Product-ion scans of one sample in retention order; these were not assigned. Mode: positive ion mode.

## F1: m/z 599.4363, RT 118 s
319.194 (100.00)
599.429 (94.24)
337.203 (27.08)
512.361 (26.54)
526.290 (16.19)
511.361 (13.56)
510.358 (11.78)
219.176 (11.55)
529.323 (10.37)
470.229 (9.35)
364.196 (8.90)
459.251 (6.81)
184.073 (5.90)
482.361 (5.17)
581.372 (4.72)
435.187 (4.33)
479.163 (4.12)
179.107 (3.93)
477.176 (3.85)
104.108 (3.84)
163.111 (3.65)
415.214 (3.35)
346.193 (2.19)
294.174 (2.15)
346.177 (2.11)
436.244 (1.97)
511.334 (1.86)
539.346 (1.82)
453.176 (1.75)
492.338 (1.74)
582.181 (1.51)
539.179 (1.46)
539.248 (1.46)
217.160 (1.39)
463.067 (1.35)
453.264 (1.34)

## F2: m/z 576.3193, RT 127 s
576.323 (100.00)
88.114 (29.64)
531.273 (18.91)
119.086 (7.34)
263.129 (3.25)
397.201 (2.75)
133.065 (1.49)
411.178 (1.22)
433.156 (1.06)
307.118 (0.78)
574.464 (0.56)

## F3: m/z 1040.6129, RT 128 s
510.354 (100.00)
1040.624 (21.58)
509.378 (10.05)
508.374 (8.53)
492.347 (2.58)
534.282 (1.94)
184.074 (1.49)
533.275 (1.45)
532.277 (1.39)

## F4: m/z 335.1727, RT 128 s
271.211 (100.00)
223.052 (99.47)
256.968 (99.00)
149.025 (72.87)
243.171 (53.01)
279.117 (52.75)
283.139 (44.95)
274.981 (40.27)
98.975 (38.66)
129.072 (22.08)
95.089 (18.95)
281.136 (16.29)
277.142 (16.17)
205.042 (13.91)
149.018 (11.86)
231.173 (11.08)
57.073 (9.18)
227.078 (7.32)

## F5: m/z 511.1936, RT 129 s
511.200 (100.00)
455.137 (54.56)
184.074 (22.46)
493.350 (9.60)
185.078 (6.08)
473.151 (4.98)
104.108 (4.86)
105.110 (1.37)
434.275 (1.37)
125.003 (0.92)
86.097 (0.78)

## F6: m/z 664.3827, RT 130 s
647.356 (100.00)
184.073 (30.83)
535.855 (28.30)
535.233 (22.34)
536.346 (20.34)
647.211 (14.85)
524.370 (14.11)
517.217 (13.60)
535.359 (8.30)
591.300 (7.04)
295.115 (6.48)
621.416 (6.42)
377.092 (5.53)
604.289 (4.41)
527.313 (4.22)
265.105 (3.89)
133.101 (3.87)
129.057 (3.55)
259.172 (3.55)
119.048 (3.41)
604.310 (3.39)
295.128 (3.16)
471.238 (2.99)
547.352 (2.80)
105.074 (2.59)
531.293 (2.54)
513.141 (2.50)
506.310 (2.48)
506.363 (2.48)
505.808 (2.48)
407.256 (2.23)
547.376 (2.15)
587.191 (2.01)
548.344 (1.94)
104.111 (1.88)
289.120 (1.88)

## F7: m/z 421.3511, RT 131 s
239.146 (100.00)
421.348 (91.80)
361.222 (72.36)
379.235 (31.57)
275.009 (26.34)
89.060 (13.46)
257.003 (10.91)
331.150 (10.62)
172.141 (10.21)
59.066 (7.47)
301.186 (6.75)
404.158 (5.87)
404.320 (5.87)
313.206 (5.16)
133.080 (4.86)
88.113 (4.57)
240.983 (4.53)
385.306 (3.82)
89.116 (3.67)
177.110 (3.67)
146.984 (3.54)
133.091 (3.37)
122.104 (3.22)
95.088 (2.84)
89.070 (2.75)
132.083 (1.12)
118.920 (1.06)

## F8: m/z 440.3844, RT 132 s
440.384 (100.00)
423.355 (48.73)
241.154 (46.80)
240.152 (37.40)
239.148 (19.49)
133.086 (16.49)
363.146 (11.50)
324.227 (10.46)
89.061 (10.00)
282.166 (9.19)
323.224 (9.12)
134.090 (8.39)
279.219 (7.87)
410.293 (6.05)
240.098 (5.68)
422.301 (5.68)
184.076 (4.90)
357.246 (4.80)
342.240 (4.38)
422.359 (4.17)
149.022 (3.99)
135.090 (3.54)
178.115 (3.46)
177.114 (3.38)
179.117 (2.94)
91.064 (2.85)
341.237 (2.81)
90.066 (2.62)
151.097 (2.57)
315.241 (2.50)
297.224 (2.33)
195.122 (2.21)
423.266 (2.09)
375.256 (1.97)
397.266 (1.69)
196.127 (1.66)

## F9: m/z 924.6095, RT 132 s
394.352 (100.00)
377.325 (54.64)
195.123 (28.81)
924.617 (17.44)
546.360 (8.98)
531.273 (4.70)
184.072 (3.03)
804.377 (1.83)
376.126 (1.63)
436.380 (1.53)
133.086 (1.36)
489.217 (1.19)
524.368 (1.16)

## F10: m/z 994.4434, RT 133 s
489.215 (100.00)
433.153 (50.73)
994.449 (46.48)
506.242 (36.72)
377.090 (21.68)
865.292 (17.55)
977.418 (17.18)
921.366 (10.57)
464.306 (2.62)
321.028 (2.29)
506.365 (2.16)
805.024 (1.79)
934.477 (1.31)
865.345 (1.26)

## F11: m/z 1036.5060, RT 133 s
531.272 (100.00)
548.298 (43.68)
1036.506 (30.81)
397.200 (5.57)
119.086 (3.47)
411.179 (2.93)
547.266 (2.49)
307.119 (1.96)
263.128 (1.56)
489.215 (1.32)
133.065 (1.00)

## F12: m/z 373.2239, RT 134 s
295.194 (100.00)
313.209 (41.21)
356.104 (28.17)
355.213 (15.91)
356.323 (13.93)
331.215 (13.59)
355.246 (11.72)
338.314 (6.87)
245.231 (5.84)
203.181 (5.32)
56.970 (3.76)
98.978 (2.47)
315.169 (2.21)

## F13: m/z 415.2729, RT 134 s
295.194 (100.00)
313.205 (54.05)
355.216 (25.20)
373.223 (10.99)
331.215 (5.87)
295.720 (1.64)
98.975 (1.09)

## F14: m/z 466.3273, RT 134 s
466.326 (100.00)
423.282 (17.99)
448.317 (12.98)
346.211 (4.03)
292.305 (3.37)
346.223 (3.30)
294.304 (2.70)
173.022 (2.28)
98.984 (1.86)
449.151 (1.67)
62.062 (1.36)
449.359 (1.25)
325.309 (1.07)
293.303 (1.01)
81.070 (0.80)
294.294 (0.68)
282.123 (0.66)
109.103 (0.62)
97.110 (0.58)
173.017 (0.52)

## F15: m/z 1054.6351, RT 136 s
524.370 (100.00)
1054.639 (14.55)
184.073 (7.31)
506.356 (1.69)
531.379 (1.16)
530.375 (1.09)

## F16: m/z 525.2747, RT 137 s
184.074 (100.00)
185.077 (31.74)
507.363 (14.79)
125.001 (4.45)
104.108 (2.39)
86.098 (2.20)
523.693 (1.99)
342.309 (1.52)

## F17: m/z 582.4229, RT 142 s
524.370 (100.00)
184.074 (10.56)
582.422 (10.31)
506.359 (6.20)
104.109 (2.43)

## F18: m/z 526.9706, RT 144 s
184.074 (100.00)
508.364 (58.98)
185.078 (45.59)
186.079 (35.61)
104.109 (32.29)
524.371 (22.37)
125.001 (13.03)
509.367 (11.25)
341.305 (9.23)
506.366 (9.14)
105.112 (8.89)
86.099 (7.63)
524.689 (7.42)
342.316 (5.82)
343.310 (5.21)
509.395 (3.53)
507.362 (3.04)
449.296 (3.01)
106.112 (2.83)
258.109 (2.68)
60.085 (2.67)
525.376 (2.61)

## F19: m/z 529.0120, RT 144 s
525.372 (100.00)
470.308 (90.38)
184.078 (44.90)
186.083 (34.89)
104.111 (33.10)
187.080 (18.51)
105.113 (15.42)
473.317 (13.09)
185.072 (12.27)
185.093 (8.18)

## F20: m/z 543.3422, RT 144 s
543.345 (100.00)
506.362 (12.34)
104.108 (9.61)
513.805 (5.91)
341.307 (3.34)
459.220 (2.91)
506.292 (2.90)
447.221 (1.39)
477.231 (1.35)
541.607 (1.33)
240.099 (1.26)
162.947 (1.17)
86.098 (1.10)
503.244 (1.07)
447.283 (1.04)
316.949 (1.02)
184.072 (0.86)
504.803 (0.82)
323.227 (0.75)
524.373 (0.74)
484.267 (0.65)
260.921 (0.56)
373.195 (0.54)

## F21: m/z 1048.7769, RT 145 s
524.371 (100.00)
525.374 (95.80)
1045.366 (14.08)
628.472 (13.00)
184.074 (12.93)
506.360 (9.96)
507.364 (9.62)
627.469 (8.81)

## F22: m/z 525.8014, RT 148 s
184.075 (100.00)
507.364 (62.59)
185.078 (36.33)
104.109 (27.35)
125.001 (9.71)
342.309 (8.71)
105.112 (8.11)
86.099 (6.09)
523.693 (5.77)
448.290 (3.78)
258.110 (3.47)
166.064 (2.76)
341.306 (2.16)
60.084 (1.96)
87.102 (1.75)
259.115 (1.50)
508.367 (1.11)

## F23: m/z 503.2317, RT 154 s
377.097 (100.00)
503.237 (70.31)
433.156 (59.62)
321.034 (30.44)
442.260 (19.34)
147.024 (9.45)
321.207 (6.59)
441.782 (5.15)
241.062 (3.81)
323.220 (3.31)
147.019 (2.97)
381.276 (2.39)

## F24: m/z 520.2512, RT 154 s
377.091 (100.00)
503.232 (99.76)
433.155 (51.71)
321.029 (40.55)
147.021 (11.82)
241.062 (3.31)
184.073 (2.72)
175.018 (2.64)
447.174 (2.58)
433.193 (1.66)
165.027 (1.48)
244.998 (1.39)
378.458 (1.38)
375.913 (1.38)
347.078 (1.32)
271.195 (1.32)
335.184 (1.30)
459.217 (1.14)

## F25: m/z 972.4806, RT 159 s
637.303 (100.00)
654.330 (31.27)
972.479 (19.04)
581.242 (16.48)
638.307 (4.35)
525.179 (2.69)
655.330 (1.27)

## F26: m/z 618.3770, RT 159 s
618.374 (100.00)
88.113 (26.66)
531.264 (12.93)
601.306 (3.79)
397.201 (1.54)
119.083 (1.27)
337.023 (0.71)

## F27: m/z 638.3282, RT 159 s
582.245 (100.00)
526.181 (25.35)
581.242 (16.64)
525.178 (9.31)
337.024 (7.06)
621.307 (6.67)
393.085 (6.66)
394.088 (5.56)
470.118 (3.97)
338.027 (3.61)
469.117 (2.19)
636.259 (1.14)

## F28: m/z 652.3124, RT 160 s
635.281 (100.00)
652.317 (40.99)
184.074 (34.52)
635.305 (32.79)
582.246 (28.69)
526.184 (13.35)
470.125 (12.62)
637.297 (12.10)
638.297 (6.92)
579.198 (6.59)
581.263 (4.95)
579.244 (4.94)
394.082 (2.72)
633.225 (1.72)
525.197 (1.57)

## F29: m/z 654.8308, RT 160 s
637.302 (100.00)
581.240 (72.85)
638.309 (43.51)
525.179 (26.95)
582.247 (16.69)
393.086 (10.26)
337.024 (9.70)
469.116 (6.59)
526.181 (3.66)
635.259 (2.17)
239.047 (1.52)
579.375 (1.19)
147.117 (1.07)

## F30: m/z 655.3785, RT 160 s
638.305 (100.00)
582.243 (37.87)
581.241 (15.94)
526.182 (12.92)
637.303 (9.41)
525.179 (6.72)
393.086 (3.98)
337.024 (3.66)
394.090 (3.18)
470.119 (2.54)
636.257 (2.51)
639.318 (2.26)
639.959 (2.00)
338.028 (1.91)
469.116 (1.79)
583.250 (1.05)

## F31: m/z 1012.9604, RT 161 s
974.424 (100.00)
1012.950 (30.54)
974.930 (17.71)
637.305 (16.54)
376.321 (12.73)
735.269 (4.57)
659.300 (4.17)
654.324 (2.57)
983.416 (1.81)
911.268 (1.77)
983.433 (1.52)
638.325 (1.40)
659.275 (1.33)
525.171 (1.32)
1004.423 (1.10)
639.301 (1.05)

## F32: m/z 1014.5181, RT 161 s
637.305 (100.00)
975.934 (86.57)
738.419 (73.78)
974.925 (46.63)
975.427 (33.47)
654.334 (30.13)
638.304 (22.97)
737.411 (15.71)
581.246 (14.94)
736.412 (14.89)
639.300 (10.45)
377.321 (9.17)
660.292 (6.98)
378.322 (6.43)
655.333 (6.27)
102.129 (6.00)
894.254 (5.74)
912.262 (5.17)
581.228 (4.91)
892.286 (4.76)
976.408 (4.43)
974.431 (4.24)
736.372 (4.17)
736.450 (4.00)
893.293 (3.70)
976.436 (3.69)
525.189 (2.84)
376.316 (2.63)
582.250 (2.56)
894.222 (2.29)
659.291 (1.97)
739.444 (1.93)
100.117 (1.89)
974.452 (1.84)
659.304 (1.52)
656.328 (1.51)

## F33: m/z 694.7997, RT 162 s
637.304 (100.00)
694.798 (92.48)
686.285 (40.70)
581.246 (37.11)
579.536 (29.00)
656.281 (28.44)
665.286 (22.16)
59.064 (14.22)
654.329 (12.90)
692.570 (11.68)
686.807 (11.63)
638.319 (9.18)
393.080 (8.00)
525.177 (7.86)
658.260 (7.25)
677.393 (6.83)
686.317 (4.23)
574.269 (3.87)
676.409 (3.15)
656.772 (3.10)
337.027 (2.96)
147.115 (1.47)
92.019 (1.16)

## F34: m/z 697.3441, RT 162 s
637.303 (100.00)
581.240 (31.96)
525.179 (6.42)
393.089 (1.24)
337.024 (1.10)
638.300 (1.05)
59.063 (1.04)

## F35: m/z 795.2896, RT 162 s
735.270 (100.00)
753.279 (30.71)
637.303 (13.70)
795.291 (10.02)
654.328 (4.56)
638.303 (4.44)
581.235 (2.96)
655.328 (1.01)

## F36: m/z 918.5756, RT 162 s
637.302 (100.00)
918.573 (72.36)
581.242 (27.59)
525.180 (4.23)
282.278 (4.13)
735.259 (1.37)
635.269 (1.25)
393.089 (1.14)
599.815 (1.11)

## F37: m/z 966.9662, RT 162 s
637.301 (100.00)
966.972 (69.24)
654.324 (20.28)
643.309 (19.98)
581.243 (15.04)
638.304 (10.46)
661.336 (8.37)
661.304 (8.05)
525.172 (6.65)
935.956 (4.64)
660.276 (4.22)
958.469 (3.99)
659.284 (3.82)
822.922 (3.04)
330.269 (2.75)
639.310 (2.68)
655.332 (2.58)
638.327 (2.55)
582.257 (1.83)
581.213 (1.58)
295.230 (1.56)
582.235 (1.46)
656.339 (1.42)
654.369 (1.16)
637.361 (1.15)
313.122 (1.07)

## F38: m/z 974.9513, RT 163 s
637.303 (100.00)
974.953 (79.30)
659.285 (59.77)
638.303 (42.68)
639.307 (32.64)
654.329 (22.60)
581.245 (15.20)
640.312 (14.38)
655.330 (8.99)
656.336 (7.02)
582.243 (6.43)
583.250 (4.24)
966.450 (4.14)
641.316 (3.98)
657.340 (3.20)
525.176 (2.08)
584.255 (2.08)
660.285 (1.83)
658.347 (1.30)
966.955 (1.05)

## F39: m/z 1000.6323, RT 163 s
364.341 (100.00)
347.315 (47.09)
1000.632 (44.38)
151.097 (36.16)
637.303 (12.23)
654.326 (3.90)
581.239 (1.76)
710.386 (1.54)
659.312 (1.30)
364.213 (1.02)

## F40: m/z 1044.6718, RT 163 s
637.302 (100.00)
408.368 (87.94)
391.341 (50.05)
654.327 (39.97)
974.931 (33.54)
984.523 (22.47)
195.122 (18.95)
581.241 (8.33)
975.930 (7.63)
975.426 (7.11)
1044.668 (5.41)
391.285 (4.55)
659.303 (3.61)
983.520 (3.21)
1014.446 (2.57)
1014.470 (2.57)
975.969 (2.24)
976.414 (2.24)
1006.422 (2.03)
660.280 (1.77)
1014.927 (1.71)
974.441 (1.68)
1014.952 (1.63)
974.401 (1.56)
133.088 (1.30)
407.055 (1.29)
149.021 (1.22)
408.318 (1.19)
909.988 (1.16)

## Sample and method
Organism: Rattus norvegicus
Run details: feeding state: Fast; time: 52 weeks of diet; method: reversed phase LC-QTOF; genotype: high capacity runner; treatment: ad libitum feeding; material: plasma
Study: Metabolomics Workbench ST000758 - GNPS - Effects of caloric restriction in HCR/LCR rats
